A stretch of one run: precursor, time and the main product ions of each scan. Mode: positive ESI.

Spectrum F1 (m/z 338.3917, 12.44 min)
[93.082, 29]; [95.100, 43]; [97.077, 35]; [97.116, 40]; [100.090, 42]; [109.119, 32]; [111.096, 61]; [114.108, 59]; [121.120, 40]; [125.115, 41]; [128.125, 27]; [135.136, 66]; [139.132, 58]; [149.153, 100]; [163.172, 48]; [184.195, 28]; [321.360, 41]; [338.391, 62]

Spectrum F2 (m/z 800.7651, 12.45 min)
[164.163, 16]; [165.022, 19]; [175.159, 23]; [177.138, 17]; [184.100, 100]; [213.250, 88]; [241.283, 22]; [257.284, 21]; [258.289, 21]; [260.196, 20]; [283.308, 18]; [285.850, 16]; [294.099, 16]; [301.316, 64]; [302.317, 31]; [329.353, 24]; [359.373, 19]; [800.767, 23]

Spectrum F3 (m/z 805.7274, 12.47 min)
[129.096, 1]; [138.076, 1]; [184.100, 8]; [201.140, 1]; [251.171, 1]; [258.288, 1]; [283.049, 1]; [285.050, 1]; [301.323, 1]; [339.339, 1]; [419.432, 1]; [461.334, 1]; [536.041, 1]; [556.949, 1]; [624.209, 1]; [671.074, 1]; [680.669, 1]; [805.729, 100]

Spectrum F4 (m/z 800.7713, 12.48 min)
[60.930, 17]; [169.220, 53]; [175.158, 20]; [177.134, 21]; [184.101, 100]; [185.109, 16]; [186.162, 17]; [213.255, 58]; [214.255, 29]; [221.175, 21]; [241.288, 17]; [249.198, 19]; [257.288, 68]; [301.320, 94]; [302.320, 17]; [359.376, 30]; [659.690, 19]; [800.776, 19]

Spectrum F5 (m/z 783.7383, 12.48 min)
[113.150, 3]; [117.110, 3]; [125.020, 3]; [133.132, 2]; [147.004, 20]; [169.219, 5]; [175.159, 3]; [184.102, 100]; [185.105, 4]; [191.151, 3]; [301.318, 5]; [479.412, 3]; [577.611, 8]; [599.593, 11]; [600.591, 7]; [601.604, 3]; [723.605, 12]; [724.612, 3]

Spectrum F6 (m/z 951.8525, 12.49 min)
[120.102, 3]; [131.090, 3]; [184.106, 3]; [225.089, 3]; [257.284, 4]; [300.076, 3]; [329.361, 3]; [474.379, 3]; [478.399, 5]; [479.741, 3]; [507.467, 3]; [526.614, 3]; [563.332, 3]; [634.367, 3]; [783.695, 6]; [811.740, 4]; [936.390, 3]; [951.852, 100]

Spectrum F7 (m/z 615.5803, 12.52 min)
[184.103, 4]; [210.149, 4]; [272.040, 4]; [296.906, 4]; [298.140, 4]; [337.273, 5]; [340.306, 6]; [387.934, 4]; [389.055, 5]; [395.117, 4]; [447.795, 4]; [461.371, 5]; [470.722, 4]; [506.459, 4]; [557.267, 5]; [567.458, 6]; [613.595, 4]; [615.578, 100]

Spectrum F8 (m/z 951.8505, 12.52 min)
[152.078, 4]; [185.107, 5]; [311.225, 5]; [313.336, 5]; [330.209, 5]; [373.955, 6]; [375.960, 5]; [405.962, 5]; [581.438, 6]; [640.892, 5]; [644.066, 7]; [723.606, 7]; [724.596, 5]; [756.689, 6]; [783.700, 5]; [784.825, 5]; [848.161, 5]; [951.851, 100]

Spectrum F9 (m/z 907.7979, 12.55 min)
[106.127, 2]; [125.018, 2]; [127.166, 2]; [177.141, 3]; [232.156, 2]; [258.286, 3]; [264.054, 3]; [264.299, 2]; [284.039, 3]; [306.023, 4]; [405.185, 2]; [478.335, 3]; [478.387, 2]; [614.474, 2]; [653.075, 2]; [760.019, 2]; [861.565, 2]; [907.801, 100]

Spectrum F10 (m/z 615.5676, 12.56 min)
[133.105, 4]; [144.098, 5]; [177.139, 3]; [240.145, 4]; [247.242, 3]; [261.939, 4]; [267.213, 3]; [289.260, 5]; [293.154, 3]; [301.256, 4]; [354.355, 4]; [372.822, 3]; [479.400, 3]; [523.419, 4]; [530.218, 5]; [552.427, 3]; [613.725, 3]; [615.568, 100]

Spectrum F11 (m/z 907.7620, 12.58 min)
[111.123, 1]; [175.148, 1]; [257.275, 1]; [287.223, 1]; [287.314, 1]; [297.244, 1]; [301.024, 1]; [306.011, 4]; [306.048, 1]; [307.006, 2]; [443.504, 1]; [504.400, 2]; [509.277, 1]; [536.241, 1]; [551.614, 2]; [722.659, 1]; [843.969, 1]; [907.761, 100]

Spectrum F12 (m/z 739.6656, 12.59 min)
[131.117, 11]; [133.101, 7]; [147.097, 7]; [147.114, 10]; [169.217, 8]; [184.091, 100]; [185.093, 22]; [186.092, 16]; [214.249, 9]; [315.315, 11]; [406.261, 7]; [422.757, 7]; [446.775, 7]; [466.854, 7]; [468.277, 7]; [565.138, 8]; [593.950, 8]; [735.687, 7]

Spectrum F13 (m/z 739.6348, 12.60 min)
[124.087, 10]; [125.008, 10]; [131.115, 11]; [149.139, 10]; [175.148, 10]; [184.082, 100]; [184.906, 9]; [185.086, 20]; [186.086, 32]; [235.014, 12]; [258.265, 10]; [260.956, 10]; [308.208, 10]; [315.309, 14]; [316.311, 12]; [369.669, 11]; [681.512, 12]; [736.614, 18]

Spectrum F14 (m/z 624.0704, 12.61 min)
[393.992, 4]; [414.000, 2]; [456.013, 3]; [476.021, 3]; [478.018, 5]; [540.037, 13]; [558.048, 4]; [622.066, 100]; [624.070, 3]

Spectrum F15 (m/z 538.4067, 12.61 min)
[117.100, 11]; [125.010, 15]; [136.071, 13]; [158.050, 11]; [171.006, 12]; [181.060, 12]; [184.083, 19]; [185.023, 12]; [199.014, 12]; [264.288, 23]; [283.999, 11]; [353.861, 15]; [374.213, 14]; [379.270, 12]; [389.278, 18]; [437.739, 11]; [478.362, 18]; [538.407, 100]

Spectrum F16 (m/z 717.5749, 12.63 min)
[45.012, 3]; [96.024, 3]; [125.003, 5]; [139.117, 4]; [184.078, 47]; [252.276, 5]; [254.149, 3]; [264.277, 5]; [268.049, 4]; [272.273, 5]; [282.282, 8]; [339.300, 5]; [386.750, 4]; [478.349, 4]; [510.859, 4]; [538.534, 5]; [556.558, 4]; [717.572, 100]

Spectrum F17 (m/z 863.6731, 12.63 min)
[104.108, 4]; [121.106, 4]; [184.079, 12]; [188.105, 4]; [284.009, 9]; [288.006, 4]; [300.830, 4]; [329.315, 4]; [478.338, 6]; [491.017, 4]; [497.190, 4]; [504.365, 7]; [552.280, 4]; [554.771, 4]; [603.576, 4]; [605.560, 5]; [605.599, 4]; [863.674, 100]

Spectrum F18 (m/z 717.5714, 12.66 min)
[144.077, 2]; [151.153, 2]; [166.093, 2]; [184.077, 26]; [185.083, 4]; [192.101, 3]; [247.246, 2]; [253.284, 3]; [264.275, 8]; [265.266, 4]; [282.289, 5]; [295.256, 2]; [339.298, 5]; [378.296, 4]; [478.354, 3]; [518.512, 2]; [556.543, 3]; [717.572, 100]

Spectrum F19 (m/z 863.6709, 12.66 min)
[141.181, 2]; [157.108, 2]; [184.080, 4]; [191.141, 2]; [198.098, 2]; [224.037, 2]; [254.142, 2]; [286.008, 3]; [365.308, 2]; [385.936, 2]; [465.046, 2]; [504.364, 3]; [542.510, 2]; [554.275, 2]; [577.547, 2]; [666.494, 3]; [724.429, 2]; [863.672, 100]

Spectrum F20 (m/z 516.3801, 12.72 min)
[113.008, 11]; [116.052, 10]; [133.097, 13]; [158.864, 10]; [166.091, 11]; [174.886, 10]; [206.068, 10]; [261.161, 11]; [271.057, 11]; [275.926, 10]; [276.154, 11]; [294.164, 10]; [317.068, 10]; [347.146, 10]; [377.184, 12]; [441.826, 13]; [513.398, 10]; [516.380, 100]

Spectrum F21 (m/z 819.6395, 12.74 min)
[113.066, 4]; [135.124, 4]; [184.081, 27]; [185.078, 6]; [187.794, 4]; [210.121, 4]; [284.017, 4]; [303.993, 4]; [356.027, 4]; [369.348, 4]; [414.217, 6]; [562.416, 4]; [627.919, 4]; [633.601, 8]; [641.430, 3]; [684.989, 4]; [818.110, 4]; [819.639, 100]

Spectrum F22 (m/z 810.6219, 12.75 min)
[125.001, 4]; [146.984, 11]; [166.146, 3]; [184.078, 100]; [185.080, 7]; [208.000, 4]; [208.031, 3]; [445.282, 3]; [603.554, 4]; [604.552, 3]; [625.535, 4]; [626.544, 3]; [688.719, 5]; [749.532, 6]; [750.529, 7]; [751.552, 3]; [808.609, 6]; [810.614, 11]

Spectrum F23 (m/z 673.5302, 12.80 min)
[124.092, 4]; [144.079, 3]; [153.023, 5]; [166.094, 4]; [177.116, 4]; [190.902, 4]; [206.142, 4]; [265.271, 3]; [284.820, 3]; [291.135, 3]; [315.030, 4]; [330.243, 5]; [393.313, 4]; [427.745, 4]; [506.351, 4]; [589.468, 4]; [631.090, 3]; [673.528, 100]

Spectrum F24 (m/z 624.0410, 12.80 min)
[331.956, 2]; [393.974, 3]; [413.982, 3]; [415.976, 3]; [455.991, 4]; [475.998, 5]; [477.995, 6]; [540.012, 12]; [541.013, 2]; [558.024, 4]; [622.037, 100]; [624.042, 2]

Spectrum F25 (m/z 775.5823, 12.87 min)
[95.085, 3]; [98.982, 3]; [184.070, 84]; [185.071, 12]; [188.097, 4]; [223.175, 4]; [264.260, 3]; [269.119, 3]; [300.121, 3]; [342.198, 3]; [378.977, 3]; [427.403, 3]; [435.832, 3]; [592.539, 5]; [633.580, 3]; [634.579, 5]; [636.582, 4]; [775.583, 100]

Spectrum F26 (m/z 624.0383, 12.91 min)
[331.954, 3]; [393.975, 3]; [413.978, 3]; [415.978, 2]; [455.990, 3]; [475.994, 5]; [477.992, 5]; [540.010, 15]; [558.020, 6]; [622.034, 100]; [624.036, 5]

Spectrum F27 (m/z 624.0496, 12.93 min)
[269.942, 2]; [331.961, 3]; [393.981, 5]; [413.986, 2]; [455.999, 4]; [476.005, 5]; [478.001, 7]; [540.019, 14]; [558.030, 4]; [622.047, 100]; [624.048, 3]

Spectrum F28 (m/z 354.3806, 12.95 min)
[102.097, 7]; [113.057, 8]; [114.151, 9]; [125.002, 19]; [130.126, 8]; [148.093, 7]; [156.885, 7]; [184.078, 93]; [184.112, 8]; [201.167, 8]; [230.141, 14]; [250.905, 7]; [264.276, 13]; [266.284, 8]; [284.299, 52]; [313.332, 7]; [352.359, 12]; [354.380, 100]

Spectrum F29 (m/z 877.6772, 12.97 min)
[184.075, 7]; [204.088, 7]; [245.275, 8]; [247.074, 9]; [268.010, 10]; [273.002, 7]; [276.862, 7]; [281.992, 6]; [293.987, 8]; [305.984, 9]; [316.301, 8]; [369.166, 7]; [538.789, 6]; [657.586, 7]; [689.699, 8]; [786.347, 7]; [808.594, 12]; [877.680, 100]

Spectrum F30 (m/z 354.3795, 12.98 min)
[97.979, 10]; [112.968, 10]; [128.112, 9]; [133.983, 10]; [156.984, 9]; [167.071, 9]; [184.077, 100]; [184.986, 10]; [186.121, 10]; [214.094, 9]; [215.035, 12]; [230.152, 10]; [266.296, 10]; [275.811, 11]; [284.297, 42]; [293.136, 9]; [352.370, 11]; [354.379, 37]

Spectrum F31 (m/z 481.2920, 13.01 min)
[109.104, 11]; [123.121, 13]; [135.119, 10]; [138.104, 11]; [153.972, 11]; [155.020, 11]; [158.970, 10]; [163.150, 12]; [184.073, 19]; [196.928, 10]; [207.047, 11]; [210.880, 12]; [236.235, 17]; [266.255, 10]; [344.218, 11]; [350.807, 11]; [478.302, 10]; [481.292, 100]

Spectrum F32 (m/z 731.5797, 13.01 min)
[125.000, 4]; [149.142, 2]; [155.106, 3]; [177.170, 2]; [184.077, 100]; [185.018, 3]; [185.077, 8]; [264.278, 9]; [278.286, 3]; [286.285, 3]; [313.278, 3]; [337.277, 3]; [339.296, 6]; [340.298, 3]; [377.230, 2]; [532.514, 3]; [729.587, 2]; [731.579, 30]

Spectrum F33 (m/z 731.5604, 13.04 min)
[111.133, 4]; [124.998, 5]; [184.072, 100]; [185.075, 9]; [188.008, 4]; [245.150, 4]; [252.269, 6]; [264.266, 4]; [294.314, 3]; [301.132, 4]; [307.295, 4]; [339.287, 14]; [392.291, 4]; [484.142, 4]; [589.584, 3]; [590.560, 6]; [591.565, 3]; [731.561, 21]

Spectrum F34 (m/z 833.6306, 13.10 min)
[120.966, 10]; [126.051, 13]; [146.977, 10]; [159.107, 11]; [169.196, 12]; [175.132, 10]; [177.118, 11]; [184.071, 69]; [207.994, 10]; [268.009, 10]; [275.972, 12]; [285.978, 10]; [337.268, 10]; [343.252, 10]; [372.265, 10]; [387.138, 10]; [651.531, 11]; [833.633, 100]

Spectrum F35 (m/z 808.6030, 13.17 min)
[125.001, 6]; [146.984, 11]; [184.077, 100]; [185.078, 5]; [186.092, 5]; [208.003, 5]; [323.237, 4]; [361.277, 5]; [362.283, 5]; [605.566, 7]; [625.533, 10]; [627.555, 4]; [629.018, 4]; [749.525, 5]; [750.523, 4]; [805.609, 5]; [806.598, 4]; [808.604, 9]

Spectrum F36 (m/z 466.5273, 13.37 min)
[113.972, 7]; [159.107, 8]; [170.992, 11]; [194.095, 8]; [204.172, 7]; [212.226, 7]; [213.032, 7]; [214.251, 17]; [229.107, 7]; [242.283, 7]; [254.085, 8]; [298.337, 9]; [330.708, 9]; [365.872, 7]; [421.329, 7]; [464.360, 9]; [464.420, 7]; [466.524, 100]

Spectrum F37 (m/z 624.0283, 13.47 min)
[289.940, 2]; [393.968, 3]; [413.973, 2]; [415.969, 3]; [455.985, 2]; [475.990, 4]; [477.985, 6]; [540.003, 16]; [558.013, 5]; [622.027, 100]; [624.029, 3]

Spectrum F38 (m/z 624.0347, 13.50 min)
[289.942, 2]; [331.951, 2]; [393.968, 4]; [413.980, 3]; [415.970, 3]; [455.985, 4]; [475.993, 4]; [477.988, 8]; [540.006, 18]; [541.006, 2]; [558.015, 6]; [622.030, 100]; [624.036, 3]

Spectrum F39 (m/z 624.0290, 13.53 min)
[393.967, 4]; [413.973, 3]; [415.969, 2]; [455.985, 5]; [475.990, 4]; [477.987, 7]; [540.002, 18]; [541.004, 2]; [558.011, 6]; [622.026, 100]; [624.031, 3]

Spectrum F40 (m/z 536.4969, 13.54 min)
[107.083, 9]; [133.096, 10]; [161.050, 8]; [164.994, 9]; [179.120, 8]; [236.232, 11]; [250.251, 24]; [252.263, 10]; [262.250, 100]; [263.253, 22]; [264.266, 73]; [265.268, 18]; [278.931, 8]; [280.259, 24]; [281.261, 11]; [282.272, 19]; [283.283, 11]; [518.492, 10]

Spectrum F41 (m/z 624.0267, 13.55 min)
[393.966, 4]; [413.974, 2]; [455.981, 2]; [475.990, 3]; [477.984, 5]; [540.000, 15]; [558.011, 4]; [622.024, 100]; [624.026, 2]

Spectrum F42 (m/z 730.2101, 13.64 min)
[158.957, 14]; [159.961, 10]; [165.092, 8]; [184.064, 100]; [184.875, 10]; [284.800, 12]; [294.300, 12]; [337.257, 10]; [338.276, 9]; [339.271, 47]; [340.276, 22]; [366.053, 8]; [392.281, 12]; [446.251, 9]; [478.313, 9]; [482.303, 10]; [589.489, 8]; [727.954, 12]

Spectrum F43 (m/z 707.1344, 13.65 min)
[184.064, 47]; [185.070, 18]; [223.049, 30]; [224.051, 17]; [281.039, 30]; [282.033, 17]; [300.052, 17]; [313.256, 21]; [337.107, 14]; [343.003, 17]; [355.050, 27]; [356.057, 25]; [357.052, 34]; [360.007, 13]; [361.004, 17]; [371.086, 16]; [565.522, 14]; [707.134, 100]

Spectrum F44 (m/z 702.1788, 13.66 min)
[184.066, 18]; [223.052, 33]; [225.032, 18]; [266.983, 30]; [279.254, 19]; [281.039, 24]; [284.997, 19]; [299.048, 34]; [313.257, 17]; [337.254, 100]; [338.258, 25]; [355.054, 71]; [356.051, 35]; [359.010, 39]; [364.244, 26]; [429.068, 28]; [445.095, 18]; [561.495, 21]

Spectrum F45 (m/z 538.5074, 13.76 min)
[121.097, 3]; [252.264, 15]; [253.267, 4]; [256.256, 3]; [264.263, 100]; [265.266, 20]; [266.268, 4]; [282.273, 19]; [283.277, 2]; [502.479, 2]

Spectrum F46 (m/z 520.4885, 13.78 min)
[153.067, 4]; [158.986, 4]; [190.897, 4]; [211.203, 4]; [227.088, 4]; [252.258, 26]; [264.258, 100]; [264.314, 5]; [265.260, 34]; [282.263, 14]; [282.310, 5]; [283.271, 6]; [351.242, 4]; [483.414, 6]; [490.480, 7]; [518.389, 6]; [518.451, 4]; [520.484, 9]

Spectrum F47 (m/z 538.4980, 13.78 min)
[252.258, 11]; [253.262, 2]; [256.252, 2]; [264.258, 100]; [265.260, 17]; [282.267, 18]; [283.272, 4]; [520.489, 3]; [521.489, 3]

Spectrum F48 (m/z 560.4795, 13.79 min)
[168.031, 6]; [184.878, 7]; [185.874, 6]; [205.004, 6]; [226.944, 10]; [258.151, 6]; [286.789, 9]; [288.141, 6]; [306.037, 6]; [337.089, 7]; [392.222, 8]; [518.435, 9]; [519.395, 7]; [532.170, 7]; [557.399, 6]; [557.432, 8]; [558.465, 11]; [560.481, 100]

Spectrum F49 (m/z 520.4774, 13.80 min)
[97.064, 2]; [109.094, 2]; [110.098, 2]; [110.909, 2]; [123.116, 3]; [212.929, 2]; [252.252, 15]; [252.289, 3]; [254.228, 4]; [255.282, 2]; [264.252, 100]; [265.254, 27]; [266.259, 2]; [277.154, 2]; [282.260, 20]; [283.261, 4]; [288.026, 2]; [489.299, 3]

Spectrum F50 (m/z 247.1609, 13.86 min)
[106.063, 11]; [107.060, 17]; [124.085, 100]; [125.069, 13]; [125.085, 17]; [134.060, 11]; [148.085, 53]; [149.083, 15]; [150.099, 15]; [163.093, 11]; [165.107, 18]; [175.090, 15]; [176.062, 13]; [188.098, 17]; [189.128, 11]; [200.113, 12]; [217.177, 13]; [245.218, 11]

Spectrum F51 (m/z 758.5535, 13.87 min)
[184.070, 100]; [190.909, 10]; [220.172, 9]; [244.842, 9]; [284.805, 12]; [294.931, 8]; [330.725, 10]; [339.256, 8]; [367.313, 11]; [401.237, 8]; [432.251, 7]; [493.210, 8]; [497.302, 10]; [549.334, 7]; [679.211, 8]; [756.498, 8]; [757.031, 14]; [758.558, 19]

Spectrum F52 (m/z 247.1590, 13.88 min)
[99.970, 8]; [107.057, 16]; [122.055, 11]; [124.083, 100]; [124.108, 11]; [135.080, 7]; [145.955, 5]; [146.092, 10]; [148.082, 23]; [149.084, 7]; [150.037, 5]; [157.904, 7]; [160.012, 6]; [165.107, 13]; [191.086, 8]; [207.072, 8]; [212.876, 6]; [231.152, 10]

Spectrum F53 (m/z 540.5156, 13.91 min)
[252.259, 17]; [253.262, 7]; [254.283, 4]; [256.254, 18]; [257.250, 5]; [264.258, 100]; [265.263, 29]; [266.274, 22]; [282.268, 14]; [283.268, 8]; [284.286, 29]; [285.287, 10]; [302.295, 6]; [504.504, 7]; [521.498, 3]; [522.504, 25]; [523.508, 12]; [524.513, 5]

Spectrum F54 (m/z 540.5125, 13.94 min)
[252.257, 17]; [254.275, 7]; [255.273, 7]; [256.250, 29]; [257.254, 13]; [264.256, 100]; [265.261, 31]; [266.271, 50]; [266.318, 9]; [268.271, 8]; [282.268, 19]; [284.282, 65]; [285.285, 15]; [302.290, 10]; [504.496, 9]; [522.504, 77]; [523.502, 36]; [524.506, 10]

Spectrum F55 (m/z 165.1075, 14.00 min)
[97.070, 9]; [97.995, 11]; [98.016, 10]; [101.956, 8]; [107.059, 22]; [113.989, 9]; [122.088, 11]; [124.081, 100]; [135.058, 6]; [148.081, 7]; [163.115, 16]

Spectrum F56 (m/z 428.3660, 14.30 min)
[124.074, 9]; [137.128, 11]; [155.982, 9]; [158.953, 17]; [159.956, 11]; [175.028, 10]; [191.137, 10]; [205.011, 9]; [206.145, 9]; [226.944, 12]; [240.026, 10]; [271.079, 9]; [291.065, 10]; [359.189, 10]; [370.228, 9]; [426.346, 11]; [426.399, 10]; [428.369, 100]

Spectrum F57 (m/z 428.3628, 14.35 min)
[157.131, 9]; [158.951, 9]; [167.081, 11]; [173.079, 10]; [202.008, 12]; [204.101, 8]; [231.154, 8]; [273.171, 9]; [278.135, 9]; [284.204, 9]; [287.231, 9]; [313.183, 9]; [353.148, 10]; [413.345, 8]; [425.282, 8]; [426.274, 9]; [426.837, 8]; [428.362, 100]

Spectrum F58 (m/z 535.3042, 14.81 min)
[102.121, 11]; [124.067, 11]; [156.991, 9]; [158.954, 10]; [190.893, 9]; [190.997, 10]; [199.058, 11]; [301.215, 9]; [311.001, 9]; [315.151, 11]; [327.756, 8]; [343.208, 8]; [355.249, 9]; [401.253, 9]; [465.245, 10]; [521.263, 9]; [533.319, 16]; [535.307, 100]

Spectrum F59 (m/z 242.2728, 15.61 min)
[100.107, 33]; [128.849, 17]; [130.154, 9]; [131.152, 14]; [136.110, 12]; [142.153, 100]; [143.161, 16]; [143.966, 14]; [182.880, 10]; [184.105, 11]; [184.196, 13]; [186.123, 10]; [186.220, 18]; [187.084, 8]; [216.124, 12]; [226.108, 12]; [228.885, 7]; [242.273, 39]

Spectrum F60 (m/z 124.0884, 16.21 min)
[68.033, 8]; [75.988, 8]; [95.063, 8]; [106.068, 7]; [107.065, 10]; [107.086, 6]; [108.993, 9]; [121.089, 8]; [122.123, 7]; [124.088, 100]

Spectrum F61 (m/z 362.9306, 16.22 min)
[90.976, 16]; [113.063, 9]; [145.172, 9]; [158.966, 100]; [158.994, 11]; [170.996, 14]; [172.092, 8]; [184.059, 10]; [226.956, 48]; [228.020, 11]; [239.120, 9]; [264.298, 12]; [273.145, 9]; [275.143, 8]; [300.897, 9]; [318.055, 9]; [320.150, 11]; [361.270, 9]

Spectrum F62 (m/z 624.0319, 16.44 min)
[331.953, 2]; [393.970, 4]; [415.971, 3]; [455.986, 2]; [475.991, 4]; [477.989, 6]; [540.005, 14]; [558.017, 5]; [622.029, 100]; [624.032, 3]

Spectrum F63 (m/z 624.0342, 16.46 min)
[393.969, 4]; [413.976, 2]; [455.986, 3]; [475.991, 3]; [477.987, 5]; [540.005, 12]; [541.009, 2]; [558.015, 4]; [622.029, 100]; [624.031, 3]

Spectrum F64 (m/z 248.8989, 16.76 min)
[115.958, 100]; [124.088, 12]; [125.092, 21]; [127.865, 12]; [133.968, 35]; [146.906, 14]; [148.084, 15]; [157.102, 12]; [159.852, 11]; [165.867, 11]; [165.908, 15]; [165.925, 11]; [167.913, 31]; [177.913, 13]; [178.918, 12]; [200.861, 12]; [203.925, 14]; [237.878, 12]

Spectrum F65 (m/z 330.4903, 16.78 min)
[156.890, 31]; [171.861, 22]; [172.862, 22]; [173.865, 21]; [180.884, 34]; [187.927, 40]; [190.871, 100]; [200.867, 44]; [202.868, 21]; [208.878, 61]; [218.865, 18]; [219.897, 49]; [226.895, 26]; [235.865, 20]; [246.865, 63]; [254.890, 20]; [264.874, 31]; [282.880, 19]

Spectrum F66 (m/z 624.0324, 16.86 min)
[393.969, 3]; [413.974, 3]; [455.986, 3]; [475.992, 3]; [477.987, 6]; [540.004, 12]; [558.014, 5]; [622.028, 100]; [624.032, 3]

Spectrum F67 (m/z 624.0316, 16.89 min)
[393.968, 3]; [415.970, 2]; [455.985, 3]; [475.991, 2]; [477.987, 4]; [540.004, 12]; [558.014, 4]; [622.028, 100]; [624.030, 3]

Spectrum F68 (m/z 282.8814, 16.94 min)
[97.968, 30]; [113.961, 28]; [150.133, 29]; [154.986, 18]; [165.907, 18]; [169.874, 23]; [170.914, 19]; [172.861, 20]; [174.873, 19]; [178.892, 20]; [186.876, 19]; [190.873, 100]; [200.866, 27]; [208.884, 42]; [211.898, 18]; [215.782, 23]; [218.862, 18]; [231.896, 25]

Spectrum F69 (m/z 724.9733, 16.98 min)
[264.872, 17]; [266.910, 15]; [318.789, 17]; [357.322, 10]; [384.872, 10]; [398.289, 15]; [520.014, 10]; [582.012, 12]; [681.893, 10]; [681.952, 19]; [685.956, 10]; [701.958, 100]; [702.029, 12]; [702.958, 14]; [703.956, 41]; [704.966, 13]; [711.949, 28]; [713.956, 10]

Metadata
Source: Homo sapiens
Instrument: maXis
Method: aqueous extract, maXis
Material: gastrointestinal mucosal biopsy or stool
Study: Human dataset
